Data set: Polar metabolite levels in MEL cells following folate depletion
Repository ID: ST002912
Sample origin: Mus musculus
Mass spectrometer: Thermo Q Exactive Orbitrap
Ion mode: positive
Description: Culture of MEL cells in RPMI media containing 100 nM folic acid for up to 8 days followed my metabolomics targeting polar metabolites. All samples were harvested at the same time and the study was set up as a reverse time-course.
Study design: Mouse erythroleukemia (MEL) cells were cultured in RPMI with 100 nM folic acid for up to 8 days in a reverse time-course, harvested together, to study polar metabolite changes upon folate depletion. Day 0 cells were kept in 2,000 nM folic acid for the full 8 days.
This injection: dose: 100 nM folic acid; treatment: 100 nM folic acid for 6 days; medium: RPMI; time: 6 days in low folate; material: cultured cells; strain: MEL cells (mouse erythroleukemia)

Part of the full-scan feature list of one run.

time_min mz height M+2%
1.75 413.230 6.5e4 -
1.75 496.420 6.2e4 -
1.75 542.426 6.2e4 -
1.75 370.295 5.4e4 -
1.77 399.394 5.1e5 -
1.77 374.062 4.9e5 -
1.77 530.287 4.7e5 -
1.77 335.010 4.1e5 -
1.77 409.280 3.1e5 -
1.77 419.373 2.4e5 -
1.77 508.303 2.1e5 -
1.77 438.405 1.9e5 -
1.77 437.373 1.6e5 -
1.77 388.245 1.3e5 -
1.77 444.331 1.3e5 -
1.77 356.279 1.2e5 -
1.77 360.180 1.1e5 -
1.77 296.258 1.1e5 -
1.77 392.254 4.0e5 -
1.77 437.312 3.0e5 -
1.77 380.191 1.6e5 -
1.77 532.304 8.1e4 -
1.77 514.394 5.5e4 -
1.77 420.367 5.4e4 -
1.77 426.342 5.4e4 -
1.79 84.283 6.6e5 -
1.79 327.008 6.1e5 88
1.79 585.270 4.2e5 -
1.79 700.526 3.6e5 -
1.79 488.358 3.2e5 -
1.79 359.203 3.0e5 -
1.79 460.269 2.9e5 -
1.79 490.375 2.7e5 -
1.79 776.641 2.5e5 -
1.79 287.148 1.8e5 -
1.79 512.415 1.8e5 -
1.79 465.434 1.7e5 -
1.79 460.399 1.7e5 -
1.79 363.289 1.6e5 -
1.79 322.237 1.5e5 -
1.79 538.423 1.4e5 -
1.79 334.310 1.3e5 -
1.79 415.389 1.3e5 -
1.79 506.287 1.2e5 -
1.79 398.382 1.1e5 -
1.80 470.368 6.1e4 -
1.80 494.206 5.0e4 -
1.82 343.187 4.7e5 -
1.82 380.336 4.7e5 -
1.82 372.065 4.2e5 -
1.82 81.504 4.0e5 -
1.82 675.542 2.9e5 -
1.82 528.272 2.2e5 -
1.82 740.556 2.2e5 -
1.82 358.200 2.2e5 -
1.82 363.310 1.8e5 -
1.82 313.143 1.5e5 -
1.82 390.212 1.5e5 -
1.82 440.358 1.4e5 -
1.82 465.343 1.4e5 -
1.82 376.060 1.3e5 -
1.82 400.397 1.3e5 -
1.82 352.160 1.2e5 -
1.82 354.227 1.2e5 -
1.82 294.206 1.2e5 -
1.82 384.402 1.2e5 -
1.82 454.374 1.2e5 -
1.82 286.201 1.1e5 -
1.82 322.185 1.1e5 -
1.82 450.415 1.1e5 -
1.82 415.211 2.0e5 -
1.84 228.149 6.5e5 -
1.84 546.355 6.2e5 -
1.84 570.355 5.9e5 -
1.84 356.242 5.7e5 -
1.84 82.955 5.0e5 -
1.84 509.379 4.6e5 -
1.84 324.216 4.0e5 -
1.84 391.230 3.2e5 -
1.84 331.001 2.7e5 -
1.84 360.310 2.5e5 -
1.84 432.251 2.3e5 -
1.84 249.206 2.3e5 -
1.84 86.951 2.2e5 -
1.84 494.360 2.2e5 -
1.84 599.318 2.1e5 -
1.84 511.395 2.1e5 -
1.84 703.545 2.1e5 -
1.84 538.387 2.0e5 -
1.84 548.371 2.0e5 -
1.84 358.295 1.9e5 -
1.84 506.360 1.9e5 -
1.84 310.222 1.8e5 -
1.84 586.273 1.8e5 -
1.84 432.237 1.7e5 -
1.84 526.313 1.7e5 -
1.84 400.305 1.6e5 -
1.84 484.384 1.6e5 -
1.84 128.953 1.6e5 -
1.84 360.237 1.5e5 -
